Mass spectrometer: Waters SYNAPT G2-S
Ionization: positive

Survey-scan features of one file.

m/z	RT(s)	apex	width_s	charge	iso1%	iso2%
222.959	301	3.5e2	56	-	-	-
135.045	301	2.3e2	36	-	-	-
455.187	306	1.5e3	28	-	-	-
133.065	306	1.4e3	33	-	-	-
209.939	306	7.6e2	33	-	-	-
220.935	306	3.9e2	51	-	-	-
224.031	306	3.3e2	36	-	-	-
233.079	310	1.5e3	16	-	-	-
149.059	310	6.5e2	44	-	-	-
197.916	310	5.8e2	20	-	-	-
110.009	310	4.4e2	84	-	-	-
230.145	310	4.0e2	32	-	-	-
253.196	310	3.7e2	32	-	-	-
290.859	310	3.0e2	25	-	-	-
138.055	310	2.6e2	56	-	-	-
201.887	310	2.2e2	20	-	-	-
501.207	313	2.0e3	43	-	-	-
297.221	313	2.0e3	25	-	-	-
267.054	313	1.4e3	25	-	-	-
461.140	313	1.2e3	12	-	-	-
141.959	313	7.1e2	195	-	-	-
156.043	313	1.9e2	15	-	-	-
163.075	318	1.8e3	13	-	-	-
263.107	318	1.3e3	15	-	-	-
499.143	318	6.2e2	20	-	-	-
107.049	318	5.4e2	36	-	-	-
114.965	318	3.3e2	28	-	-	-
407.129	321	1.9e3	13	-	-	-
115.054	321	1.8e3	16	-	-	-
308.185	321	1.2e3	20	-	-	-
401.177	321	8.8e2	49	-	-	-
203.067	321	6.4e2	13	-	-	-
116.976	321	5.8e2	73	-	-	-
410.149	321	4.7e2	33	-	-	-
295.189	321	3.4e2	23	-	-	-
247.095	326	2.0e3	25	-	-	-
331.209	326	5.3e2	33	-	-	-
185.115	326	3.5e2	73	-	-	-
245.074	326	3.4e2	20	-	-	-
270.906	326	3.1e2	31	-	-	-
134.942	326	2.7e2	44	-	-	-
180.102	329	2.0e3	16	-	-	-
195.136	329	1.9e3	16	-	-	-
277.142	329	1.7e3	25	-	-	-
305.185	329	1.6e3	33	1	24	-
239.059	329	1.1e3	35	-	-	-
245.078	329	5.6e2	84	-	-	-
345.187	334	1.7e3	36	-	-	-
236.938	334	8.1e2	84	-	-	-
373.147	334	5.9e2	28	-	-	-
142.967	334	3.8e2	71	-	-	-
486.232	338	1.7e3	25	-	-	-
415.155	338	4.8e2	40	-	-	-
215.125	341	5.7e2	53	-	-	-
153.055	346	1.5e3	25	-	-	-
425.141	346	1.5e3	61	-	-	-
221.116	346	1.4e3	17	-	-	-
221.079	346	1.3e3	25	-	-	-
157.101	349	2.0e3	65	-	-	-
155.086	349	1.8e3	46	-	-	-
185.132	349	1.8e3	20	-	-	-
129.069	349	1.8e3	17	-	-	-
423.163	349	1.6e3	28	-	-	-
196.976	349	9.8e2	83	-	-	-
170.996	349	5.9e2	37	-	-	-
181.105	349	5.1e2	41	-	-	-
469.203	354	2.1e3	22	-	-	-
223.096	354	1.9e3	37	-	-	-
309.131	354	1.6e3	34	-	-	-
201.127	354	1.2e3	50	-	-	-
509.272	354	1.0e3	54	-	-	-
205.086	354	7.8e2	17	-	-	-
245.116	354	7.7e2	29	-	-	-
431.186	358	2.1e3	36	-	-	-
236.167	358	9.7e2	78	-	-	-
152.986	358	8.2e2	66	-	-	-
259.131	358	6.4e2	37	-	-	-
377.193	363	1.6e3	29	-	-	-
221.154	363	1.6e3	74	-	-	-
471.154	363	1.2e3	20	-	-	-
273.166	363	8.3e2	54	-	-	-
283.117	366	2.1e3	25	-	-	-
161.096	366	2.1e3	41	-	-	-
317.211	366	1.8e3	41	-	-	-
105.070	366	1.6e3	70	-	-	-
247.094	366	1.5e3	37	-	-	-
263.126	366	1.4e3	29	-	-	-
299.199	366	1.4e3	29	-	-	-
471.217	366	1.4e3	34	-	-	-
397.254	366	1.4e3	29	-	-	-
130.050	366	1.3e3	53	-	-	-
337.162	366	1.1e3	53	-	-	-
235.093	366	1.1e3	32	-	-	-
203.143	366	9.7e2	83	-	-	-
281.104	366	9.7e2	20	-	-	-
217.123	366	9.2e2	29	-	-	-
159.081	366	7.5e2	66	-	-	-
447.161	366	6.4e2	57	-	-	-
121.065	366	5.8e2	32	-	-	-
429.171	370	1.4e3	24	-	-	-
181.086	370	1.4e3	32	-	-	-
522.234	370	1.3e3	29	-	-	-
322.199	370	1.2e3	46	-	-	-
135.081	370	1.2e3	44	-	-	-
499.216	370	1.1e3	62	-	-	-
309.167	370	8.1e2	78	-	-	-
189.089	375	1.8e3	17	-	-	-
118.065	375	1.7e3	61	-	-	-
177.128	375	1.6e3	44	-	-	-
165.070	375	1.2e3	32	-	-	-
152.062	375	9.4e2	50	-	-	-
189.127	375	9.3e2	83	-	-	-
305.136	375	8.9e2	54	-	-	-
499.209	375	7.4e2	24	-	-	-
307.151	375	7.4e2	37	-	-	-
351.214	375	6.3e2	54	-	-	-
139.112	378	1.9e3	22	-	-	-
171.117	378	1.9e3	49	-	-	-
433.181	378	1.7e3	41	-	-	-
213.164	378	1.6e3	36	-	-	-
245.153	378	1.5e3	46	-	-	-
323.183	378	1.5e3	66	-	-	-
219.137	378	1.2e3	70	-	-	-
395.240	378	1.2e3	53	-	-	-
239.163	378	1.1e3	61	-	-	-
215.142	378	6.9e2	29	-	-	-
227.180	378	6.8e2	66	-	-	-
333.205	378	6.3e2	49	-	-	-
243.138	378	4.4e2	34	-	-	-
401.213	383	1.5e3	54	-	-	-
441.172	383	1.5e3	24	-	-	-
427.193	383	1.4e3	41	-	-	-
393.224	383	9.9e2	61	-	-	-
163.112	383	9.1e2	74	-	-	-
173.096	383	8.7e2	58	-	-	-
305.173	383	7.7e2	86	-	-	-
141.018	383	6.6e2	71	-	-	-
247.169	387	1.9e3	37	-	-	-
119.086	387	1.9e3	70	-	-	-
381.190	387	1.8e3	36	-	-	-
335.184	387	1.8e3	25	-	-	-
162.113	387	1.8e3	34	-	-	-
233.078	387	1.4e3	32	-	-	-
205.122	387	1.3e3	54	-	-	-
363.179	387	1.2e3	46	-	-	-
485.180	387	1.2e3	34	-	-	-
214.986	387	1.1e3	73	-	-	-
369.121	387	1.0e3	17	-	-	-
353.194	387	9.2e2	42	-	-	-
249.148	387	9.0e2	58	-	-	-
323.145	387	8.3e2	54	-	-	-
307.188	387	7.2e2	57	-	-	-
344.188	392	2.1e3	61	-	-	-
353.230	392	1.9e3	24	-	-	-
289.105	392	1.8e3	24	-	-	-
533.234	392	1.8e3	41	-	-	-
263.162	392	1.7e3	46	-	-	-
187.148	392	1.6e3	61	-	-	-
512.187	392	1.6e3	29	-	-	-
107.086	392	1.4e3	78	-	-	-
237.184	392	1.1e3	58	-	-	-
177.164	392	1.1e3	41	-	-	-
291.157	392	8.0e2	86	-	-	-
319.152	392	7.8e2	58	-	-	-
511.249	395	2.0e3	37	-	-	-
231.137	395	1.4e3	37	-	-	-
373.272	395	1.4e3	66	-	-	-
553.259	395	1.3e3	46	-	-	-
467.189	395	1.2e3	66	-	-	-
301.141	395	1.1e3	66	-	-	-
249.185	395	1.1e3	66	-	-	-
149.133	395	1.0e3	74	-	-	-
147.117	399	2.0e3	78	-	-	-
138.055	399	1.9e3	20	-	-	-
429.208	399	1.8e3	12	-	-	-
367.172	399	1.5e3	37	-	-	-
415.230	399	1.5e3	16	-	-	-
339.178	399	1.5e3	20	-	-	-
109.101	399	1.2e3	86	-	-	-
321.178	399	1.1e3	29	-	-	-
463.192	399	1.0e3	41	-	-	-
261.147	399	9.5e2	70	-	-	-
391.209	399	7.6e2	57	-	-	-
261.185	399	6.8e2	32	-	-	-
509.233	399	6.7e2	61	-	-	-
616.345	404	2.0e3	29	-	-	-
175.112	404	1.9e3	20	-	-	-
235.169	404	1.9e3	25	-	-	-
213.147	404	1.8e3	29	-	-	-
151.076	404	1.4e3	29	-	-	-
287.163	404	8.6e2	37	-	-	-
277.180	404	6.5e2	32	-	-	-
215.104	407	2.0e3	20	-	-	-
354.133	407	1.8e3	13	-	-	-
135.117	407	1.6e3	58	-	-	-
465.208	407	1.6e3	32	-	-	-
539.279	407	1.4e3	17	-	-	-
173.132	407	1.1e3	78	-	-	-
425.215	407	8.4e2	41	-	-	-
409.219	407	6.4e2	58	-	-	-
373.197	407	4.5e2	29	-	-	-
197.132	407	3.8e2	32	-	-	-
175.148	412	2.2e3	17	-	-	-
189.164	412	1.6e3	37	-	-	-
265.179	412	1.6e3	25	-	-	-
207.174	412	1.1e3	25	-	-	-
541.296	412	1.0e3	32	-	-	-
217.122	412	6.9e2	46	-	-	-
537.267	412	6.8e2	49	-	-	-
375.214	412	5.6e2	49	-	-	-
335.221	412	5.4e2	29	-	-	-
651.369	416	1.2e3	25	-	-	-
309.204	416	9.6e2	17	-	-	-
469.240	416	8.4e2	37	-	-	-
336.155	416	8.4e2	36	-	-	-
377.229	416	6.6e2	32	-	-	-
289.178	416	6.5e2	49	-	-	-
319.227	416	4.5e2	24	-	-	-
455.225	420	2.1e3	24	-	-	-
163.149	420	1.4e3	58	-	-	-
233.153	420	1.3e3	20	-	-	-
467.223	420	1.0e3	37	-	-	-
215.180	420	9.4e2	41	-	-	-
525.264	420	7.4e2	36	-	-	-
495.219	420	6.6e2	71	-	-	-
308.207	424	9.1e2	29	-	-	-
379.246	424	6.7e2	24	-	-	-
250.178	427	2.2e3	15	-	-	-
309.209	427	5.2e2	32	-	-	-
493.239	427	4.6e2	37	-	-	-
481.241	427	4.2e2	28	-	-	-
297.185	432	4.0e2	20	-	-	-
321.205	432	3.4e2	45	-	-	-
279.231	436	1.2e3	20	-	-	-
383.167	436	7.5e2	28	-	-	-
410.288	436	6.7e2	24	-	-	-
337.235	436	5.9e2	57	-	-	-
116.972	436	3.2e2	84	-	-	-
331.209	436	3.0e2	45	-	-	-
271.187	440	1.7e3	13	-	-	-
203.180	440	1.5e3	16	-	-	-
392.279	440	1.2e3	25	-	-	-
156.890	440	9.0e2	73	-	-	-
495.256	440	8.5e2	25	-	-	-
217.032	440	6.4e2	36	-	-	-
230.248	444	1.6e3	12	-	-	-
419.204	444	1.4e3	16	-	-	-
479.265	444	7.1e2	32	-	-	-
142.985	444	2.7e2	76	-	-	-
233.151	449	5.9e2	25	-	-	-
471.254	449	5.0e2	28	-	-	-
309.204	449	3.6e2	53	-	-	-
517.239	449	3.3e2	28	-	-	-
555.277	449	3.2e2	23	-	-	-
493.275	452	1.6e3	20	-	-	-
323.183	452	1.5e3	20	-	-	-
405.225	452	1.1e3	16	-	-	-
537.302	452	1.1e3	15	-	-	-
117.960	452	1.0e3	117	-	-	-
197.916	452	7.8e2	56	-	-	-
497.272	452	6.1e2	12	-	-	-
372.235	452	3.4e2	25	-	-	-
529.261	452	3.4e2	33	-	-	-
111.969	452	3.4e2	28	-	-	-
209.154	452	3.0e2	36	-	-	-
218.107	452	1.9e2	28	-	-	-
141.984	456	2.0e3	138	-	-	-
135.044	456	1.0e3	33	-	-	-
112.967	456	6.0e2	80	-	-	-
193.131	456	4.7e2	84	-	-	-
420.188	456	3.3e2	53	-	-	-
232.992	456	3.2e2	23	-	-	-
218.156	456	2.9e2	25	-	-	-
133.931	456	2.3e2	73	-	-	-
505.275	460	1.4e3	28	-	-	-
385.177	460	1.3e3	28	1	23	-
133.064	460	1.2e3	93	-	-	-
293.172	460	8.9e2	28	-	-	-
317.134	460	8.0e2	21	-	-	-
466.297	460	6.1e2	16	-	-	-
140.996	460	4.0e2	48	-	-	-
217.884	460	3.5e2	28	-	-	-
133.975	460	2.8e2	73	-	-	-
122.964	460	2.4e2	32	-	-	-
246.860	460	2.1e2	33	-	-	-
443.202	464	9.4e2	28	-	-	-
488.280	464	6.4e2	20	-	-	-
220.934	464	3.9e2	43	-	-	-
288.925	464	3.7e2	32	-	-	-
510.259	464	3.3e2	33	-	-	-
259.116	464	2.7e2	32	-	-	-
215.889	469	6.6e2	100	-	-	-
259.166	469	6.5e2	44	-	-	-
100.511	469	6.0e2	56	-	-	-
321.239	472	3.4e2	71	-	-	-
239.161	477	1.1e3	16	-	-	-
285.203	477	9.3e2	20	-	-	-
153.067	477	1.5e2	28	-	-	-
149.060	480	1.5e3	20	-	-	-
253.141	480	1.0e3	12	-	-	-
268.300	480	3.6e2	31	-	-	-
288.921	480	3.4e2	51	-	-	-
315.121	480	2.7e2	28	-	-	-
217.885	480	2.4e2	40	-	-	-
108.069	480	2.3e2	44	-	-	-
178.124	480	1.6e2	23	-	-	-
231.121	480	1.6e2	20	-	-	-
351.213	484	8.5e2	23	-	-	-
126.960	484	6.6e2	88	-	-	-
186.186	484	3.0e2	36	-	-	-
172.153	484	2.8e2	68	-	-	-
216.126	484	1.6e2	20	-	-	-
124.965	488	1.5e3	113	-	-	-
436.343	488	9.3e2	25	1	40	-
286.310	488	7.9e2	20	-	-	-
290.074	488	2.5e2	40	-	-	-
181.073	488	2.5e2	25	-	-	-
104.954	488	1.8e2	40	-	-	-
325.198	492	8.1e2	21	-	-	-
354.283	492	7.3e2	28	-	-	-
385.177	492	6.8e2	56	-	-	-
249.183	492	5.9e2	43	-	-	-
331.208	492	3.7e2	40	-	-	-
315.194	497	1.3e3	21	-	-	-
321.203	497	8.9e2	16	-	-	-
167.986	497	3.8e2	71	-	-	-
187.095	497	2.1e2	28	-	-	-
329.209	500	5.9e2	53	-	-	-
158.097	500	3.9e2	88	-	-	-
285.131	505	2.9e2	65	-	-	-
199.094	505	1.9e2	48	-	-	-
165.991	508	5.2e2	109	-	-	-
247.165	508	3.6e2	28	-	-	-
383.184	508	3.1e2	36	-	-	-
300.885	508	2.8e2	35	-	-	-
101.958	508	2.3e2	32	-	-	-
369.349	508	2.0e2	33	-	-	-
308.209	508	1.9e2	32	-	-	-
263.198	512	1.0e3	25	-	-	-
163.075	512	9.0e2	20	-	-	-
326.378	512	8.3e2	23	-	-	-
282.279	512	6.8e2	25	-	-	-
105.070	512	4.2e2	28	-	-	-
293.209	512	3.9e2	161	-	-	-
177.128	512	2.4e2	36	-	-	-
313.235	517	1.9e3	17	1	19	-
503.357	517	5.4e2	28	-	-	-
311.125	517	2.6e2	48	-	-	-
277.177	517	2.1e2	20	-	-	-
421.233	520	1.7e3	12	-	-	-
149.023	520	1.6e3	12	-	-	-
561.357	520	9.6e2	17	-	-	-
236.168	520	9.0e2	36	-	-	-
324.804	520	3.8e2	20	-	-	-
162.907	520	2.7e2	48	-	-	-
279.193	525	2.0e3	21	-	-	-
277.215	525	1.1e3	20	-	-	-
508.384	525	5.4e2	36	-	-	-
245.135	525	1.9e2	45	-	-	-
214.215	528	5.4e2	37	-	-	-
550.431	533	1.2e3	28	1	41	-
349.234	533	7.1e2	17	-	-	-
319.224	533	5.4e2	48	-	-	-
311.219	537	2.0e3	15	-	-	-
283.225	537	1.7e3	17	-	-	-
327.250	537	1.5e3	20	-	-	-
242.847	537	7.5e2	65	-	-	-
660.798	537	3.7e2	37	-	-	-
362.760	537	2.5e2	28	-	-	-
320.863	540	1.1e3	80	-	-	-
291.229	540	9.4e2	49	-	-	-
524.824	540	5.1e2	73	-	-	-
678.482	540	4.8e2	28	-	-	-
226.160	540	4.6e2	100	-	-	-
294.937	540	3.1e2	32	-	-	-
702.861	540	3.0e2	53	-	-	-
363.250	545	9.2e2	20	-	-	-
346.788	545	7.9e2	77	-	-	-
350.266	545	7.1e2	20	-	-	-
614.482	545	5.3e2	41	-	-	-
446.810	545	3.9e2	37	-	-	-
309.204	548	1.7e3	32	-	-	-
252.876	548	1.7e3	105	-	-	-
213.108	548	7.0e2	40	-	-	-
343.221	548	6.9e2	35	-	-	-
592.812	548	5.3e2	40	-	-	-
443.333	553	1.4e3	37	-	-	-
430.913	553	9.6e2	77	-	-	-
841.607	553	6.0e2	37	-	-	-
307.224	553	5.9e2	32	-	-	-
242.925	553	5.7e2	93	-	-	-
388.851	553	5.5e2	72	-	-	-
157.084	553	5.0e2	57	-	-	-
498.900	553	3.7e2	45	-	-	-
338.340	553	3.5e2	40	-	-	-
775.635	553	3.4e2	24	-	-	-
414.774	553	2.8e2	70	-	-	-
582.781	553	2.3e2	37	-	-	-
301.075	557	1.7e3	101	-	-	-
305.245	557	1.2e3	24	-	-	-
